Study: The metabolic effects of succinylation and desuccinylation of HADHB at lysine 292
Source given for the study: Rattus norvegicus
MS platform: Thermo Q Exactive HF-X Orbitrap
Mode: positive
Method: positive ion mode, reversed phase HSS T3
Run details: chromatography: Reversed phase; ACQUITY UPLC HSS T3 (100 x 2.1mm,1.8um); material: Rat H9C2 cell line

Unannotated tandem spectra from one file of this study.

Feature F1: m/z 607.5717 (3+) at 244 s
378.8962:8 376.1716:10 250.1235:7 231.0609:8 227.1044:9 226.1558:8 213.0877:13 201.1250:12 187.1075:8 185.0556:6 184.0732:8 173.1283:7 158.0437:16 152.0572:14 147.1131:8 141.1015:8 136.0758:7 133.0860:8 130.0869:10 130.0506:15 129.1018:100 127.0865:7

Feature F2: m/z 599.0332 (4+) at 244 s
943.4839:43 942.4891:74 918.3920:29 904.4505:27 903.9543:35 846.4308:33 837.4097:33 637.3299:52 516.2596:39 427.1777:29 387.7005:29 301.0386:53 274.1190:53 246.1251:81 240.1350:29 226.1558:60 217.1323:33 213.0886:52 201.1251:27 187.1075:34 185.0929:100 170.0614:30

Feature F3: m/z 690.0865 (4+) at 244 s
823.3847:28 574.2896:36 395.1912:32 331.1613:34 314.1342:34 301.0498:34 255.1101:35 244.1270:33 240.1351:54 235.1178:32 227.1044:50 226.1558:77 226.1205:100 216.8612:28 216.0987:28 213.0853:64 211.1452:33 201.1251:46 199.1072:55 199.0710:29 197.1285:36 195.1148:37

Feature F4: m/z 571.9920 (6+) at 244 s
2886.6562:17 2428.9778:14 1604.9220:16 1024.5846:21 968.0647:18 895.5237:24 816.4539:15 617.3450:15 600.3015:16 521.9349:14 485.9015:100 441.9272:45 349.4080:13 334.1378:15 301.0498:27 301.0162:13 299.0468:12 273.0745:12 270.5872:14 247.0771:31 240.1351:27 239.1514:16

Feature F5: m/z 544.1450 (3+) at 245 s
1268.8687:6 308.0962:7 301.0217:8 240.1350:7 235.1178:12 226.1558:11 213.0885:7 209.0075:7 201.1220:11 199.1072:9 179.0496:12 177.0350:19 173.1283:6 155.0811:9 145.0645:36 141.1015:6 136.0758:16 136.0622:9 130.0503:8 129.1019:100 127.0865:7 120.0815:39

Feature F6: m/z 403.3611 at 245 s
403.3594:11 341.2723:2 234.9978:3 147.1208:3 112.0509:5 86.0970:2 85.0290:100 84.0817:3 70.0658:4

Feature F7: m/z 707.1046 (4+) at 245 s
543.2928:44 520.2493:36 501.2813:38 444.2263:97 426.2122:95 396.1713:42 373.1895:99 302.1519:39 285.1345:77 274.1238:70 260.1426:92 257.1386:52 245.0962:51 242.1854:44 240.1351:75 234.1263:37 226.1558:88 226.1193:44 213.0853:55 203.0836:49 199.1072:44 195.1111:100

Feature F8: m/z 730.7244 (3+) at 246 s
1621.8260:15 1350.7482:16 350.1309:21 299.1689:24 271.1040:100 269.1279:18 253.0925:23 251.1158:14 231.1248:83 227.1042:22 226.1558:17 226.1193:15 213.0858:21 201.1220:25 200.1031:45 187.0718:16 183.0773:25 173.1285:39 171.1137:42 169.1344:15 156.0761:20 155.0807:32

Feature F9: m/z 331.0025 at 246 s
253.1309:12 176.9886:3 100.9888:2 98.9841:100 70.0657:2

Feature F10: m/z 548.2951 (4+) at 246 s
1350.7579:11 1001.6102:12 888.5206:16 579.8107:15 416.1912:12 350.1315:12 299.1690:11 271.1041:100 269.1259:19 253.0926:25 249.1580:16 240.1356:11 232.1286:12 231.1250:94 200.1033:40 187.0719:16 183.0774:23 173.1280:23 171.1116:19 159.0773:11 156.0766:22 155.0812:14

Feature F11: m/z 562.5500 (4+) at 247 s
1001.6011:11 811.4183:11 810.9222:11 416.1912:15 301.0273:13 272.1033:14 271.1038:100 269.1261:13 253.0913:30 249.1581:14 249.1243:11 231.1250:80 226.1558:14 226.1193:12 200.1027:49 187.0718:13 183.0772:24 173.1283:30 166.0485:13 159.0772:15 157.0972:40 156.0769:17

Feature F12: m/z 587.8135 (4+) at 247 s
350.1383:23 276.1324:38 271.1038:100 258.1464:25 253.0925:20 247.0771:42 240.1350:28 231.1250:81 227.1044:26 226.1558:35 226.1193:19 213.0852:50 201.1220:32 200.1032:36 199.1072:33 189.1239:19 187.1075:40 187.0718:30 185.0908:29 177.0324:33 173.1283:26 167.0824:31

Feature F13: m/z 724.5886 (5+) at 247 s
1286.0233:37 942.4583:38 940.1332:47 756.3979:40 756.1523:42 745.3762:47 740.3770:43 714.1282:44 687.6221:40 613.3141:37 601.1391:37 444.2299:100 426.2126:68 386.2053:38 373.1898:35 337.1878:42 301.0498:34 285.1345:65 284.1241:42 274.1239:51 260.1438:88 254.1505:39

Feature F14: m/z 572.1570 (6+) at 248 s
968.5176:11 968.0647:11 667.3878:9 485.8997:100 481.9550:12 441.9276:47 301.0443:14 299.1690:8 297.1902:7 284.1601:8 268.1289:9 266.1509:8 249.1244:9 247.0771:9 244.6027:7 240.1351:10

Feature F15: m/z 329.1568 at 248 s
174.9914:4 98.9840:100

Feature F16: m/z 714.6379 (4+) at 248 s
789.9686:38 630.3239:34 311.1728:38 301.0218:37 300.1211:38 260.1075:98 258.1108:44 251.1501:45 244.0942:35 243.0821:35 240.1351:100 227.1044:51 226.1558:74 226.1193:64 222.1250:35 215.1403:56 213.0886:49 209.0919:43 201.1220:47 199.1072:33 199.0710:40 197.1285:49

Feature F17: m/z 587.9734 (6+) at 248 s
1364.7661:11 1351.7084:14 1350.6953:14 1128.5203:17 972.5097:13 810.8976:13 739.8150:14 637.1055:11 441.2000:12 311.1728:11 306.0744:15 301.0330:30 276.1325:29 271.1044:83 263.0725:56 263.0140:11 259.1109:11 258.1465:27 253.0926:27 251.1501:14 249.0357:38 247.0769:100

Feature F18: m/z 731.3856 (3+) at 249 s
444.2298:21 299.1745:20 284.1241:20 271.1038:100 254.1505:20 253.0925:29 240.1350:29 231.1247:87 227.1041:48 226.1558:21 213.0886:29 201.1240:36 200.1025:46 195.1147:20 187.0718:24 183.1491:29 183.0772:30 173.1284:51 171.1131:62 169.1344:24 169.0966:25 155.0805:49

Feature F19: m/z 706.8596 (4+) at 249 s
968.5247:47 967.5193:100 500.2708:26 444.2268:50 426.2134:39 396.1628:21 373.1898:36 302.1519:21 285.1345:33 274.1249:49 260.1431:50 257.1386:23 255.1444:39 251.1501:19 240.1350:27 226.1558:30 213.0853:17 212.1401:19 205.0962:21 203.0836:26 200.1397:18 195.1127:39

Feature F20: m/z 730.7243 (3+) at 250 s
301.0442:24 271.1041:100 270.1099:23 260.1077:24 254.1505:22 240.1350:34 231.1251:71 227.1035:45 226.1558:28 213.0886:35 201.1250:39 200.1035:46 186.1250:28 185.0935:23 183.0772:21 173.1283:42 171.1136:55 169.1344:30 169.0966:29 159.0772:24 155.1184:23 155.0814:50

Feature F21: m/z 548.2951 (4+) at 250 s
1350.7521:13 1164.6923:12 1001.6010:11 888.5236:15 579.8096:15 416.1919:13 299.1694:14 271.1036:100 269.1257:18 253.0919:30 251.1157:13 249.1623:14 249.1243:11 232.1278:12 231.1245:99 200.1026:37 187.0717:15 183.0769:24 173.1280:25 171.1133:22 156.0764:20 155.0818:15

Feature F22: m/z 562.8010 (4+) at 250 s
1350.7483:14 735.4062:13 416.1911:12 350.1312:15 277.1202:14 272.1082:12 271.1043:100 269.1261:14 253.0936:26 249.1581:14 233.1640:12 232.1278:14 231.1249:91 200.1032:58 187.0718:12 183.0770:38 173.1284:29 166.0508:15 159.0772:14 157.0972:39 156.0769:17 155.0811:14

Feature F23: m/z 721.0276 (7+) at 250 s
1220.5140:40 1090.5582:46 1086.5100:41 1054.5167:46 968.4852:40 935.4778:45 858.4536:41 823.3848:49 805.3979:40 797.3856:39 796.9023:44 755.8845:38 747.3461:40 700.3587:65 673.3314:40 608.3067:65 601.2974:41 543.2928:42 520.2493:44 444.2299:100 372.1857:44 358.1725:69

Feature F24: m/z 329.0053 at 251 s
174.9918:3 98.9840:100

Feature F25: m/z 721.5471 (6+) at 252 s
1419.7961:47 1220.5598:56 1135.5118:43 1116.5294:44 1049.4984:56 869.4392:56 858.4536:44 797.3856:66 745.3979:43 700.3587:70 646.3192:52 535.2272:52 528.2772:46 501.2814:45 444.2299:100 426.2220:87 372.1857:50 358.1725:48 342.1540:65 337.1877:55 324.1456:97 301.1508:59

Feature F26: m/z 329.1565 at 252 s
174.9919:4 98.9851:100

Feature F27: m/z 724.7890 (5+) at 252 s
3306.2539:58 902.4393:54 895.4950:74 750.1614:58 745.3980:55 731.1221:66 712.3492:54 698.3535:61 670.3404:54 498.9163:52 444.2199:88 426.2126:80 373.1898:45 302.1519:50 301.0443:78 299.2079:83 285.1345:83 274.4116:47 274.1239:93 260.1438:100 251.1458:54

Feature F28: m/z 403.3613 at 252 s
403.3597:12 341.2655:3 147.1208:3 129.1018:2 112.0508:4 86.0970:2 85.0290:100 84.0817:2 72.0814:2 70.0658:3

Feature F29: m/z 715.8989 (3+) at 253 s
297.1561:31 258.1063:31 241.0800:26 240.1345:98 227.1035:47 226.1552:56 226.1187:64 213.0881:31 209.0919:26 201.0877:31 199.1067:47 195.1111:33 187.1460:25 187.0710:35 186.1242:40 185.0924:33 181.0965:30 169.0960:100 167.1194:23 159.0777:39 155.1184:25 155.0807:49

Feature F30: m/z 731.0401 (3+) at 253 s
444.2298:30 373.1897:27 285.1344:31 274.1238:27 240.1350:34 227.1038:67 226.1558:39 213.0885:71 200.1032:42 195.1118:25 186.1250:39 185.0935:40 183.1491:38 183.1118:25 173.1280:100 171.1137:56 169.1344:35 169.0990:33 167.1195:25 159.0923:27 155.1184:32 155.0811:45

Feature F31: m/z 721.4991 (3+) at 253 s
444.2298:30 324.1455:32 285.1344:34 274.1238:34 267.1090:30 254.1504:30 240.1351:51 237.1354:31 235.1179:72 231.1250:51 225.0970:30 201.1218:51 197.1279:50 195.0884:37 186.1227:61 186.0873:60 173.1281:100 169.1337:63 169.0959:46 169.0613:41 166.0620:39 155.1184:29

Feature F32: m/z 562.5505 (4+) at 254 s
717.8918:17 579.8252:18 350.1312:18 301.0386:25 271.1029:98 253.0925:26 231.1245:100 227.1044:18 213.0852:16 200.1027:59 187.0718:18 183.1118:15 183.0773:35 177.1134:17 173.1283:31 171.1138:16 169.0966:17 166.0508:17 159.0772:18 157.0971:42 156.0769:22 155.0811:24

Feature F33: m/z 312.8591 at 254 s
295.1492:9 266.1183:6 255.1232:9 239.1237:88 235.1294:11 234.1455:18 221.1156:23 217.1220:6 195.0998:27 183.0641:30 181.0828:100 177.0880:39 177.0577:8 163.0731:12 155.9409:6 151.1200:5 137.0575:8 130.0503:8

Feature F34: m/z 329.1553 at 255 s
174.9915:4 98.9840:100

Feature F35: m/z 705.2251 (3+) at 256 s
378.8962:56 301.0273:54 260.1032:74 240.1350:63 226.1558:63 226.1193:81 215.1402:60 213.0886:79 199.1072:95 197.1285:52 195.1118:63 187.1432:98 187.1075:54 186.1250:84 185.0935:66 183.1491:76 183.1118:50 171.1114:53 169.1344:76 169.0966:83 155.1184:54 155.0811:100

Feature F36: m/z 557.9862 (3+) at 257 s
973.5847:10 972.5756:22 757.4489:24 664.8775:8 645.3676:10 644.3667:34 531.2862:12 369.1751:12 272.1225:16 245.1291:10 244.0939:18 242.1489:11 217.1324:20 216.1324:20 200.1396:8 197.1288:14 183.1118:8 175.1186:27 169.1343:41 136.0622:9 129.1019:100 120.0803:85

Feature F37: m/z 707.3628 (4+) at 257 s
968.5175:25 745.3979:28 543.2928:30 520.2493:33 444.2299:47 426.2135:67 402.2159:25 396.1628:41 380.1901:29 373.1898:56 285.1345:59 274.1250:64 269.1262:39 260.1444:83 257.1386:30 251.1501:32 240.1350:42 226.1558:40 213.0886:26 203.0867:29 198.0857:29 195.1118:100

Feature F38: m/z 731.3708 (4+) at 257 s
1224.6442:26 444.2299:48 426.2125:52 373.1898:44 301.0442:34 298.1384:27 285.1345:47 284.1241:38 274.1238:44 271.1039:28 270.1100:28 260.1393:37 260.1077:27 254.1505:28 251.1501:32 240.1351:56 227.1038:100 226.1558:71 213.0886:69 203.0836:30 201.1220:30 201.0853:30

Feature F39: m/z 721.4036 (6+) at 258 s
1287.6090:55 1286.6176:52 1220.5140:54 995.5041:47 968.4852:57 924.4271:50 858.4536:57 814.4042:49 796.3713:50 745.3762:74 608.3067:80 528.2772:80 520.2493:48 444.2299:100 426.2125:48 373.1898:47 366.1402:50 358.1725:94 354.1749:50 342.1540:69 337.1877:57 324.1456:73

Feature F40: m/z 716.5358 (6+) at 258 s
915.1441:40 708.3251:47 687.3318:43 571.2729:64 554.2776:51 442.2265:42 408.2228:40 368.1945:43 355.1572:49 351.1674:60 341.1845:49 341.1439:45 337.1877:86 337.1479:53 329.1457:56 324.1581:40 323.1705:58 315.1707:40 312.1178:54 311.1728:100 301.0498:45 297.1572:98

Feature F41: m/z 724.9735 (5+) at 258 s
1570.2250:39 1241.6108:47 942.4583:55 756.6436:42 756.1300:64 745.3762:43 731.6104:50 550.9447:33 543.2928:65 444.2299:88 426.2126:52 396.1713:40 373.1898:36 349.5553:33 301.0218:50 296.1972:41 285.1345:56 274.1239:67 273.1181:48 271.4685:34 260.1438:100 250.7873:41

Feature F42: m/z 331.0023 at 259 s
176.9888:3 100.9888:3 98.9841:100

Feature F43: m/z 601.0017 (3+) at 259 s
1102.6425:6 773.4059:9 301.0329:12 242.1489:6 240.1350:6 227.1007:8 226.1558:10 226.1193:6 217.1357:10 216.1362:7 213.0886:10 201.1220:9 186.1250:7 169.1344:17 155.0811:8 141.1015:5 136.0759:6 136.0622:11 130.1060:6 130.0503:6 129.1019:100 127.0865:6

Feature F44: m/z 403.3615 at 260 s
403.3605:12 147.1208:2 112.0512:5 85.0290:100 70.0657:3

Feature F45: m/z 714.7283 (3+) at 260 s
630.3238:45 260.1081:84 251.1500:56 244.0942:39 240.1341:90 227.1044:54 226.1558:59 226.1193:64 223.1556:42 215.1402:44 213.0852:41 200.1397:36 199.1072:38 197.1285:37 195.1118:53 187.1433:100 186.1231:83 181.0963:47 169.0962:94 157.0612:36 155.0811:49 149.0730:39

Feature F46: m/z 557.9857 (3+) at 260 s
973.5847:11 972.5745:19 757.4484:19 645.3676:10 644.3655:16 531.2878:13 301.0385:15 251.1458:14 244.0942:13 242.1489:10 231.0420:15 217.1357:16 216.1328:20 201.1649:15 177.0328:33 175.1194:29 169.1345:34 159.1160:10 136.0622:20 130.0503:17 129.1019:100 120.0815:82

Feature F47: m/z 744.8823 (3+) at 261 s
501.2813:39 373.1897:47 301.0330:38 244.1270:43 240.1350:82 227.1007:100 226.1558:68 226.1193:87 209.0919:83 201.1220:54 199.1072:79 197.1285:87 195.1118:39 185.0935:40 183.1491:43 181.0963:42 171.1138:45 169.1320:86 169.0966:51 167.0824:48 159.0923:45 155.0811:83

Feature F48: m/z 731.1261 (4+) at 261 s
859.4264:24 813.4070:23 444.2299:45 426.2125:32 414.1751:26 396.1713:28 373.1898:54 301.0274:38 285.1345:35 284.1241:26 274.1190:58 260.1438:46 242.1854:33 241.0806:23 240.1351:57 228.1367:25 227.1048:100 226.1522:44 226.1193:25 215.1403:23 213.0886:54 201.0853:25

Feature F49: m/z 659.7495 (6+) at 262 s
2376.0142:40 1156.1210:44 1063.0973:41 874.3865:65 866.5568:39 853.9890:38 789.9688:82 745.3762:43 726.4124:100 725.9293:91 722.3522:41 678.3295:43 662.4001:45 661.3947:75 630.3240:52 629.3059:52 560.9066:52 378.8963:76 373.1898:63 301.0443:58 300.1212:40 286.1035:42

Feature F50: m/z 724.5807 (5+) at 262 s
2225.1992:30 1117.5715:36 843.4254:39 756.3756:41 745.3980:43 692.3500:33 670.3404:66 653.3613:32 612.3045:35 608.3068:30 465.2404:33 444.2299:100 373.1898:55 301.0498:42 301.0218:34 284.1241:28 281.1251:31 274.1239:41 260.1438:69 251.1501:34

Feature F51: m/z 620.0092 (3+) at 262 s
830.4297:5 717.3552:4 560.9206:8 464.8957:4 446.8851:4 407.8510:6 364.9622:4 330.8455:9 242.1489:4 240.1350:4 227.1044:4 226.1558:4 226.1193:5 217.1323:5 216.1328:4 213.0885:4 197.1285:5 185.0935:4 169.1349:9 164.0567:6 136.0623:100 129.1020:57

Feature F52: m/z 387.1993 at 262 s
366.6897:45 313.1561:35 301.0329:81 255.1581:47 243.0861:42 239.1235:45 195.0971:54 181.0832:100 123.0423:79 120.0815:43 103.0754:42 89.0598:30 86.0970:47 84.0817:95 72.0814:35 70.0657:78

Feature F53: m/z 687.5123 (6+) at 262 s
4008.3066:27 3197.9673:31 1085.5880:33 957.0687:31 833.8314:31 601.3290:31 586.2939:27 432.0915:46 431.0904:33 430.0929:36 362.0310:52 361.0274:100 360.0280:56 359.0254:46 357.0617:35 331.1614:44 314.1342:32 301.0611:33 301.0218:26 286.0100:29

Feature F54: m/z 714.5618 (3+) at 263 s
301.0273:55 260.1077:80 251.1500:42 240.1350:79 227.1044:46 226.1558:47 226.1193:38 215.1402:55 213.0886:39 209.0919:36 205.0962:37 199.0710:50 195.1118:53 187.1432:100 186.1250:63 185.0908:41 181.0597:38 169.1320:36 169.0966:53 157.0612:37 155.0811:49 149.0749:51

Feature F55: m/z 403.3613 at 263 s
403.3603:14 341.2723:3 147.1208:3 112.0510:5 85.0290:100 70.0657:3

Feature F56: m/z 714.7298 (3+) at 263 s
260.1075:96 251.1500:45 244.0942:43 240.1353:99 227.1007:59 226.1558:53 226.1193:69 226.0828:47 215.1402:52 213.0886:48 209.0919:50 203.0681:40 200.1397:46 199.1072:47 199.0710:48 197.1285:46 195.1118:68 187.1432:97 186.1223:63 169.0970:100 155.0811:65 149.0749:46

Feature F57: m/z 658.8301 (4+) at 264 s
874.4142:47 725.9291:62 628.9670:77 628.6285:54 378.8963:45 301.0330:64 260.1077:78 251.1501:63 240.1350:68 236.1390:43 226.1558:100 213.0886:55 211.1452:36 203.0650:40 201.1251:52 198.1246:41 197.1285:79 195.1148:49 195.0767:73 187.1432:72 186.1250:50 183.1118:41

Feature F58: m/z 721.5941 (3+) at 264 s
342.1539:34 324.1392:36 285.1329:50 273.1180:34 240.1346:65 237.1366:53 235.1183:73 231.1250:55 226.1193:34 225.0971:34 201.1222:42 197.1284:60 186.1250:72 186.0870:62 173.1283:100 171.1134:48 169.1345:52 169.0961:43 169.0612:41 166.0600:47 159.0772:34 155.0811:39

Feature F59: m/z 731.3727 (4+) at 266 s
2319.2385:17 1108.6415:20 882.4635:19 570.2921:18 444.2299:35 426.2125:27 396.1713:19 373.1898:22 301.0330:32 285.1293:20 284.1241:42 274.1238:36 260.1438:32 254.1505:26 242.1854:25 240.1351:50 239.1514:18 227.1004:100 226.1558:34 226.1193:23 213.0886:29 201.1220:22

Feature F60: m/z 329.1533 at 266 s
226.1257:2 176.9890:2 174.9914:3 133.1006:5 107.0857:3 98.9840:100 93.0700:12
